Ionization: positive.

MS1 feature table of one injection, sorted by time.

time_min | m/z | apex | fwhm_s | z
3.28 | 737.701 | 8.7e3 | 3 | 3
3.28 | 793.425 | 4.3e3 | 3 | -
3.28 | 563.266 | 3.9e3 | 4 | -
3.29 | 203.063 | 1.1e4 | 4 | -
3.30 | 315.076 | 5.0e3 | 2 | -
3.30 | 299.112 | 3.0e4 | 2 | -
3.30 | 300.111 | 3.6e3 | 2 | -
3.31 | 406.655 | 4.4e3 | 2 | -
3.31 | 445.287 | 3.8e3 | 2 | -
3.31 | 666.849 | 3.6e3 | 2 | 2
3.31 | 732.586 | 3.5e3 | 2 | -
3.32 | 830.759 | 9.0e3 | 3 | -
3.32 | 285.131 | 6.4e3 | 2 | -
3.32 | 635.328 | 4.8e3 | 2 | -
3.32 | 819.151 | 4.7e3 | 3 | -
3.32 | 656.835 | 4.3e3 | 3 | -
3.32 | 869.812 | 1.2e4 | 2 | -
3.32 | 725.012 | 1.1e4 | 2 | 3
3.32 | 869.610 | 1.0e4 | 2 | 1
3.32 | 870.212 | 8.9e3 | 2 | -
3.32 | 996.505 | 8.1e3 | 4 | -
3.32 | 846.574 | 7.4e3 | 4 | -
3.32 | 664.673 | 7.0e3 | 3 | -
3.32 | 772.785 | 6.4e3 | 4 | -
3.32 | 779.702 | 6.1e3 | 3 | -
3.32 | 952.629 | 4.6e3 | 2 | -
3.32 | 257.975 | 4.5e3 | 5 | -
3.32 | 869.412 | 4.3e3 | 2 | -
3.32 | 708.559 | 4.3e3 | 3 | -
3.32 | 877.598 | 4.2e3 | 2 | -
3.32 | 218.977 | 3.7e3 | 3 | -
3.33 | 846.368 | 2.3e4 | 4 | -
3.33 | 939.736 | 2.1e4 | 3 | -
3.33 | 185.114 | 1.4e4 | 3 | -
3.33 | 830.594 | 1.3e4 | 3 | -
3.33 | 712.010 | 1.3e4 | 3 | -
3.33 | 870.009 | 1.1e4 | 3 | -
3.33 | 712.153 | 1.0e4 | 4 | -
3.33 | 724.846 | 9.3e3 | 2 | 3
3.33 | 772.607 | 8.5e3 | 3 | -
3.33 | 944.179 | 5.8e3 | 1 | -
3.33 | 713.835 | 5.3e3 | 4 | -
3.33 | 830.927 | 4.5e3 | 3 | -
3.33 | 952.524 | 4.2e3 | 3 | -
3.33 | 724.678 | 4.2e3 | 2 | 1
3.33 | 942.284 | 3.8e3 | 2 | -
3.33 | 247.086 | 3.6e3 | 3 | -
3.33 | 744.962 | 3.6e3 | 3 | -
3.33 | 651.132 | 3.1e4 | 3 | -
3.33 | 650.976 | 3.0e4 | 4 | -
3.33 | 769.518 | 3.0e4 | 4 | -
3.33 | 939.845 | 2.6e4 | 3 | -
3.33 | 769.702 | 1.4e4 | 3 | -
3.33 | 651.289 | 1.1e4 | 4 | -
3.33 | 604.621 | 6.5e3 | 2 | -
3.33 | 996.711 | 6.2e3 | 2 | -
3.33 | 779.518 | 6.1e3 | 4 | -
3.33 | 944.072 | 5.6e3 | 4 | 3
3.33 | 771.153 | 5.2e3 | 4 | -
3.33 | 651.442 | 5.1e3 | 3 | -
3.33 | 870.410 | 5.0e3 | 3 | -
3.33 | 237.002 | 4.8e3 | 4 | -
3.33 | 848.367 | 4.6e3 | 3 | -
3.33 | 943.954 | 4.5e3 | 2 | 3
3.33 | 850.158 | 4.5e3 | 2 | -
3.33 | 708.302 | 4.4e3 | 2 | -
3.33 | 772.965 | 4.0e3 | 2 | -
3.33 | 706.975 | 3.8e3 | 3 | -
3.33 | 942.179 | 3.7e3 | 6 | 3
3.34 | 771.246 | 6.4e3 | 3 | -
3.34 | 939.520 | 6.3e3 | 2 | -
3.34 | 714.723 | 5.6e3 | 3 | -
3.34 | 819.341 | 5.4e3 | 1 | 3
3.34 | 713.943 | 5.0e3 | 4 | -
3.34 | 858.207 | 1.8e4 | 3 | -
3.34 | 858.606 | 1.8e4 | 2 | -
3.34 | 715.344 | 1.7e4 | 2 | 3
3.34 | 858.004 | 7.2e3 | 2 | -
3.34 | 715.178 | 6.8e3 | 2 | -
3.34 | 865.996 | 6.0e3 | 2 | -
3.34 | 721.834 | 5.8e3 | 2 | -
3.34 | 866.197 | 5.2e3 | 2 | -
3.34 | 664.874 | 4.4e3 | 4 | -
3.34 | 721.664 | 3.8e3 | 2 | 3
3.35 | 858.410 | 2.1e4 | 2 | -
3.35 | 715.509 | 1.9e4 | 2 | -
3.35 | 858.807 | 1.2e4 | 2 | -
3.35 | 859.007 | 6.9e3 | 2 | -
3.35 | 545.056 | 4.9e3 | 2 | -
3.35 | 544.805 | 4.4e3 | 2 | 2
3.35 | 866.402 | 3.8e3 | 2 | -
3.35 | 240.150 | 2.1e4 | 2 | 1
3.35 | 715.842 | 1.1e4 | 3 | -
3.35 | 694.502 | 4.8e3 | 2 | -
3.35 | 840.378 | 3.8e3 | 3 | -
3.36 | 694.163 | 8.2e3 | 3 | -
3.36 | 694.004 | 7.5e3 | 2 | 3
3.36 | 833.200 | 6.2e3 | 2 | -
3.36 | 832.390 | 4.1e3 | 2 | -
3.36 | 940.179 | 2.5e4 | 6 | -
3.36 | 940.295 | 1.8e4 | 6 | -
3.36 | 940.407 | 1.2e4 | 5 | -
3.36 | 832.796 | 1.1e4 | 2 | -
3.36 | 940.520 | 6.7e3 | 5 | -
3.37 | 939.947 | 3.1e4 | 3 | -
3.37 | 594.548 | 2.1e4 | 2 | 2
3.37 | 594.295 | 1.6e4 | 2 | 2
3.37 | 888.057 | 6.9e3 | 3 | -
3.37 | 792.057 | 6.7e3 | 3 | 3
3.37 | 604.034 | 3.7e3 | 3 | -
3.37 | 998.691 | 2.8e4 | 3 | -
3.37 | 942.394 | 1.7e4 | 2 | 2
3.37 | 887.893 | 1.4e4 | 3 | -
3.37 | 887.783 | 1.3e4 | 2 | -
3.37 | 641.249 | 1.1e4 | 2 | 3
3.37 | 481.189 | 4.9e3 | 1 | -
3.37 | 628.599 | 4.6e3 | 2 | 3
3.38 | 998.748 | 2.7e4 | 5 | -
3.38 | 888.007 | 1.2e4 | 2 | -
3.38 | 999.249 | 5.6e3 | 3 | -
3.38 | 999.068 | 1.1e4 | 3 | -
3.38 | 341.132 | 4.1e3 | 2 | -
3.39 | 726.913 | 8.9e3 | 2 | 2
3.39 | 922.504 | 7.2e3 | 3 | -
3.39 | 888.116 | 7.0e3 | 3 | -
3.39 | 726.663 | 5.7e3 | 2 | 2
3.39 | 692.132 | 5.1e3 | 2 | -
3.39 | 736.391 | 3.7e3 | 2 | -
3.39 | 692.299 | 3.5e3 | 4 | -
3.39 | 830.668 | 9.0e3 | 3 | -
3.39 | 755.056 | 7.7e3 | 3 | -
3.39 | 922.617 | 6.7e3 | 4 | -
3.40 | 922.392 | 5.8e3 | 2 | -
3.40 | 991.312 | 5.5e3 | 4 | -
3.40 | 991.190 | 5.4e3 | 5 | -
3.40 | 933.705 | 3.7e3 | 4 | -
3.41 | 744.922 | 4.0e3 | 3 | -
3.41 | 932.941 | 7.0e3 | 3 | -
3.41 | 933.172 | 3.8e3 | 3 | -
3.42 | 993.000 | 4.7e3 | 1 | -
3.43 | 203.063 | 1.5e4 | 3 | 1
3.43 | 805.189 | 1.1e4 | 3 | -
3.43 | 805.586 | 1.1e4 | 2 | -
3.43 | 805.787 | 7.8e3 | 2 | -
3.44 | 805.391 | 1.5e4 | 2 | -
3.44 | 805.181 | 1.1e4 | 2 | -
3.44 | 804.983 | 6.6e3 | 2 | 1
3.45 | 237.002 | 5.4e3 | 3 | -
3.45 | 881.231 | 4.2e3 | 2 | -
3.45 | 734.524 | 5.0e3 | 2 | -
3.45 | 881.021 | 4.1e3 | 2 | -
3.45 | 615.506 | 4.0e3 | 3 | -
3.45 | 218.974 | 3.6e3 | 6 | -
3.46 | 615.701 | 6.4e3 | 2 | -
3.46 | 615.902 | 5.8e3 | 2 | -
3.46 | 752.902 | 4.8e3 | 2 | 2
3.46 | 616.101 | 3.7e3 | 3 | -
3.47 | 769.434 | 6.5e3 | 2 | -
3.47 | 769.693 | 5.5e3 | 2 | -
3.47 | 775.430 | 5.0e3 | 3 | -
3.47 | 869.618 | 4.7e3 | 2 | -
3.47 | 869.817 | 4.6e3 | 2 | -
3.47 | 255.010 | 4.0e3 | 13 | -
3.47 | 724.687 | 3.8e3 | 3 | 3
3.47 | 563.117 | 3.7e3 | 2 | -
3.48 | 724.861 | 4.5e3 | 2 | 3
3.48 | 304.248 | 9.4e3 | 2 | -
3.48 | 229.139 | 4.2e3 | 13 | -
3.48 | 835.153 | 3.9e3 | 3 | -
3.48 | 720.788 | 3.7e3 | 2 | -
3.49 | 278.027 | 3.6e3 | 4 | -
3.50 | 331.207 | 8.1e3 | 4 | 1
3.51 | 98.985 | 4.9e3 | 3 | -
3.52 | 316.054 | 2.0e4 | 1 | -
3.52 | 188.919 | 1.7e4 | 2 | -
3.52 | 318.876 | 1.4e4 | 1 | -
3.52 | 231.908 | 1.1e4 | 19 | -
3.52 | 151.035 | 8.6e3 | 39 | -
3.52 | 273.955 | 7.4e3 | 6 | -
3.52 | 280.096 | 7.3e3 | 2 | -
3.52 | 216.950 | 4.3e3 | 5 | -
3.53 | 255.945 | 1.6e4 | 23 | -
3.53 | 177.951 | 5.0e3 | 2 | -
3.53 | 167.549 | 4.9e3 | 170 | -
3.53 | 257.975 | 4.5e3 | 4 | -
3.53 | 176.554 | 4.8e3 | 61 | -
3.53 | 218.974 | 3.8e3 | 4 | -
3.54 | 686.934 | 3.6e3 | 2 | -
3.54 | 171.149 | 1.3e4 | 3 | -
3.54 | 620.257 | 6.5e3 | 2 | 2
3.54 | 679.354 | 4.3e3 | 1 | 2
3.55 | 712.048 | 1.2e4 | 2 | 3
3.55 | 848.212 | 9.0e3 | 2 | -
3.55 | 257.979 | 4.6e3 | 6 | -
3.55 | 847.708 | 4.3e3 | 2 | -
3.56 | 678.772 | 1.1e4 | 2 | -
3.56 | 678.571 | 9.2e3 | 2 | -
3.56 | 847.958 | 8.3e3 | 2 | 2
3.56 | 678.975 | 6.6e3 | 2 | -
3.56 | 678.373 | 4.9e3 | 2 | -
3.56 | 816.401 | 4.3e3 | 2 | -
3.56 | 819.739 | 3.6e3 | 2 | 3
3.56 | 648.762 | 7.9e3 | 2 | 2
3.58 | 703.572 | 5.0e3 | 7 | -
3.59 | 236.999 | 5.3e3 | 5 | -
3.59 | 273.951 | 4.0e3 | 3 | -
3.60 | 736.835 | 7.9e3 | 2 | 2
3.60 | 970.418 | 6.1e3 | 2 | 2
3.60 | 257.975 | 4.3e3 | 4 | -
3.60 | 725.845 | 1.4e4 | 2 | 2
3.60 | 489.557 | 1.2e4 | 2 | 3
3.60 | 733.827 | 1.1e4 | 2 | 2
3.60 | 717.860 | 1.0e4 | 2 | -
3.60 | 471.579 | 9.5e3 | 2 | 3
3.60 | 998.506 | 5.0e3 | 4 | -
3.60 | 563.808 | 4.8e3 | 2 | 2
3.60 | 484.230 | 4.3e3 | 1 | 3
3.61 | 832.253 | 5.4e3 | 3 | -
3.61 | 998.296 | 5.2e3 | 2 | -
3.61 | 832.082 | 5.0e3 | 2 | 2
3.61 | 236.168 | 6.4e3 | 5 | -
3.61 | 607.801 | 5.2e3 | 2 | -
3.61 | 998.693 | 4.3e3 | 3 | -
3.61 | 218.977 | 3.7e3 | 3 | -
3.61 | 832.419 | 3.7e3 | 2 | -
3.62 | 272.933 | 7.9e3 | 2 | -
3.62 | 295.049 | 4.7e3 | 2 | -
3.62 | 607.554 | 3.7e3 | 2 | -
3.62 | 149.060 | 1.4e4 | 2 | -
3.62 | 234.081 | 9.3e3 | 2 | -
3.62 | 199.130 | 6.5e3 | 1 | -
3.63 | 861.424 | 4.9e3 | 2 | 3
3.63 | 646.574 | 1.6e4 | 2 | 2
3.63 | 646.325 | 1.2e4 | 3 | 2
3.63 | 233.202 | 7.8e3 | 3 | -
3.63 | 312.152 | 6.1e3 | 3 | -
3.64 | 703.574 | 4.4e3 | 5 | -
3.64 | 456.187 | 5.5e3 | 3 | -
3.64 | 126.990 | 4.8e3 | 29 | -
3.65 | 922.099 | 8.8e3 | 2 | -
3.65 | 234.206 | 4.7e3 | 3 | -
3.65 | 768.422 | 1.2e4 | 3 | -
3.65 | 921.903 | 1.0e4 | 2 | -
3.65 | 768.252 | 9.5e3 | 2 | 3
3.65 | 921.702 | 7.9e3 | 3 | -
3.65 | 236.999 | 5.3e3 | 3 | -
3.65 | 768.084 | 4.4e3 | 3 | -
3.65 | 922.508 | 3.6e3 | 3 | -
3.66 | 331.205 | 4.8e3 | 2 | -
3.66 | 768.416 | 9.9e3 | 3 | 3
3.68 | 884.677 | 1.5e4 | 2 | -
3.68 | 737.404 | 1.3e4 | 3 | 3
3.68 | 884.876 | 1.3e4 | 3 | -
3.68 | 884.479 | 1.2e4 | 2 | 1
3.68 | 737.236 | 1.2e4 | 2 | 3
3.68 | 885.081 | 8.3e3 | 3 | -
3.68 | 737.064 | 5.5e3 | 2 | -
3.68 | 884.279 | 5.1e3 | 3 | 1
3.68 | 115.961 | 3.6e3 | 27 | -
3.70 | 282.903 | 3.7e3 | 23 | -
3.71 | 272.933 | 8.3e3 | 5 | -
3.71 | 593.330 | 6.9e3 | 3 | 1
3.72 | 814.837 | 4.7e3 | 2 | -
3.72 | 913.407 | 4.7e3 | 2 | -
3.72 | 904.164 | 4.5e3 | 2 | -
3.72 | 913.651 | 4.1e3 | 2 | -
3.72 | 903.921 | 3.9e3 | 2 | -
3.72 | 218.974 | 3.9e3 | 4 | -
3.73 | 591.317 | 1.8e4 | 2 | 1
3.73 | 595.347 | 8.4e3 | 2 | 1
3.73 | 703.579 | 4.1e3 | 8 | -
3.73 | 815.036 | 3.7e3 | 2 | -
3.74 | 759.576 | 4.0e3 | 4 | -
3.74 | 282.195 | 3.9e3 | 2 | -
3.75 | 337.227 | 6.8e3 | 2 | -
3.75 | 890.833 | 3.6e3 | 2 | -
3.75 | 272.936 | 8.4e3 | 4 | -
3.75 | 282.907 | 3.7e3 | 3 | -
3.76 | 279.092 | 9.3e3 | 67 | 1
3.76 | 326.086 | 6.2e3 | 2 | -
3.76 | 177.954 | 5.3e3 | 22 | -
3.76 | 788.754 | 4.5e3 | 2 | 3
3.77 | 913.889 | 2.8e4 | 3 | 1
3.77 | 914.693 | 1.3e4 | 3 | -
3.77 | 913.692 | 1.1e4 | 2 | -
3.77 | 768.239 | 1.0e4 | 3 | -
3.77 | 788.915 | 7.0e3 | 3 | 2
3.77 | 768.065 | 6.7e3 | 3 | 3
3.77 | 946.701 | 6.0e3 | 2 | -
3.77 | 773.160 | 5.7e3 | 3 | 2
3.77 | 921.481 | 5.7e3 | 2 | -
3.77 | 773.411 | 4.7e3 | 3 | -
3.77 | 789.253 | 4.2e3 | 2 | -
3.77 | 658.774 | 4.2e3 | 3 | -
3.77 | 762.749 | 4.0e3 | 3 | -
3.77 | 767.902 | 3.8e3 | 2 | -
3.77 | 918.684 | 3.7e3 | 2 | -
3.77 | 893.241 | 3.6e3 | 2 | -
3.77 | 762.249 | 2.5e4 | 3 | -
3.77 | 914.496 | 2.3e4 | 2 | -
3.77 | 921.682 | 7.7e3 | 2 | -
3.77 | 922.084 | 5.7e3 | 2 | -
3.77 | 946.502 | 5.4e3 | 3 | -
3.77 | 658.641 | 4.4e3 | 3 | -
3.78 | 761.584 | 1.5e4 | 3 | 1
3.78 | 921.879 | 6.5e3 | 3 | -
3.78 | 768.571 | 6.3e3 | 3 | -
3.78 | 765.576 | 3.7e3 | 2 | -
3.79 | 385.146 | 2.2e4 | 2 | 1
3.79 | 257.979 | 4.3e3 | 6 | -
3.80 | 255.945 | 1.3e4 | 51 | -
3.80 | 272.933 | 8.3e3 | 4 | -
3.80 | 505.721 | 4.3e3 | 2 | 2
3.81 | 398.762 | 3.9e3 | 20 | -
3.81 | 218.974 | 3.9e3 | 4 | -
3.82 | 204.174 | 5.2e3 | 2 | -
3.82 | 844.851 | 5.0e3 | 2 | -
3.82 | 115.961 | 3.5e3 | 20 | -
3.83 | 844.454 | 1.5e4 | 2 | -
3.83 | 844.655 | 9.0e3 | 2 | -
3.83 | 676.799 | 8.4e3 | 2 | 2
3.83 | 851.842 | 4.9e3 | 3 | -
3.83 | 658.326 | 4.1e3 | 2 | -
3.83 | 852.036 | 4.0e3 | 2 | -
3.83 | 851.635 | 3.6e3 | 3 | -
3.83 | 844.250 | 1.6e4 | 2 | -
3.83 | 844.048 | 1.4e4 | 2 | -
3.83 | 843.855 | 5.3e3 | 2 | -
3.83 | 73.532 | 4.0e3 | 119 | -
3.83 | 315.175 | 3.7e3 | 3 | -
3.84 | 962.783 | 4.6e3 | 2 | -
3.84 | 231.907 | 6.1e3 | 7 | -
3.84 | 975.101 | 5.2e3 | 2 | -
3.84 | 975.434 | 4.1e3 | 1 | -
3.85 | 272.936 | 8.1e3 | 2 | -
3.86 | 236.999 | 5.6e3 | 14 | -
3.86 | 847.298 | 7.4e3 | 3 | 2
3.86 | 847.461 | 6.6e3 | 3 | 3
3.86 | 866.665 | 4.9e3 | 3 | -
3.86 | 726.401 | 4.5e3 | 4 | -
3.86 | 867.070 | 3.9e3 | 2 | -
3.87 | 761.576 | 6.2e3 | 2 | -
3.87 | 847.626 | 4.0e3 | 2 | -
3.88 | 758.567 | 1.1e4 | 23 | -
3.88 | 272.933 | 7.5e3 | 2 | -
3.88 | 126.996 | 4.2e3 | 2 | -
3.88 | 726.544 | 4.1e3 | 5 | -
3.89 | 784.579 | 6.7e3 | 19 | -
3.89 | 272.936 | 7.1e3 | 3 | -
3.90 | 759.570 | 4.8e3 | 10 | -
3.90 | 783.560 | 4.5e3 | 5 | -
3.90 | 808.586 | 3.9e3 | 5 | -
3.91 | 126.991 | 3.6e3 | 13 | -
3.91 | 257.979 | 3.7e3 | 2 | -
3.93 | 782.565 | 9.2e3 | 25 | 1
3.94 | 787.601 | 5.4e3 | 7 | -
3.94 | 780.550 | 4.1e3 | 13 | -
3.94 | 701.653 | 5.0e3 | 1 | -
3.94 | 929.592 | 4.2e3 | 3 | -
3.94 | 561.523 | 3.7e3 | 2 | -
3.95 | 760.581 | 2.0e4 | 25 | -
3.95 | 759.565 | 4.9e3 | 11 | -
3.95 | 810.593 | 3.6e3 | 8 | -
3.95 | 785.707 | 4.5e3 | 3 | -
3.95 | 894.043 | 4.1e3 | 2 | -
3.97 | 962.584 | 4.9e3 | 2 | -
3.97 | 890.767 | 4.8e3 | 2 | -
3.97 | 872.852 | 4.4e3 | 2 | -
3.97 | 177.955 | 3.9e3 | 2 | -
3.98 | 399.769 | 6.7e3 | 26 | 2
3.98 | 272.936 | 6.7e3 | 3 | -
3.99 | 376.147 | 2.1e4 | 2 | 1
4.00 | 761.585 | 8.3e3 | 16 | -
4.00 | 808.580 | 4.5e3 | 11 | -
4.00 | 714.376 | 5.7e3 | 3 | 3
4.00 | 788.623 | 3.9e3 | 2 | -
4.01 | 316.054 | 1.8e4 | 1 | -
4.01 | 188.919 | 1.2e4 | 2 | -
4.01 | 273.955 | 7.8e3 | 13 | -
4.02 | 887.765 | 4.1e3 | 2 | -
4.03 | 888.056 | 4.1e3 | 3 | -
4.03 | 888.205 | 4.1e3 | 2 | -
4.03 | 786.597 | 1.0e4 | 13 | -
4.04 | 236.999 | 4.7e3 | 6 | -
4.04 | 738.390 | 5.4e3 | 2 | 3
4.05 | 414.335 | 9.7e3 | 2 | -
4.06 | 787.610 | 4.6e3 | 9 | 1
4.06 | 658.241 | 3.7e3 | 4 | -
4.07 | 787.597 | 4.3e3 | 9 | -
4.07 | 512.196 | 3.9e3 | 12 | -
4.07 | 272.933 | 6.0e3 | 5 | -
4.09 | 657.234 | 1.1e4 | 19 | -
4.09 | 366.139 | 7.2e3 | 19 | -
4.09 | 761.593 | 6.7e3 | 2 | -
4.09 | 858.465 | 4.0e3 | 3 | -
4.10 | 830.471 | 6.4e3 | 4 | -
4.13 | 296.116 | 7.0e3 | 2 | -
4.14 | 299.109 | 5.8e3 | 3 | -
4.15 | 933.833 | 1.1e4 | 4 | -
4.15 | 989.001 | 9.4e3 | 5 | -
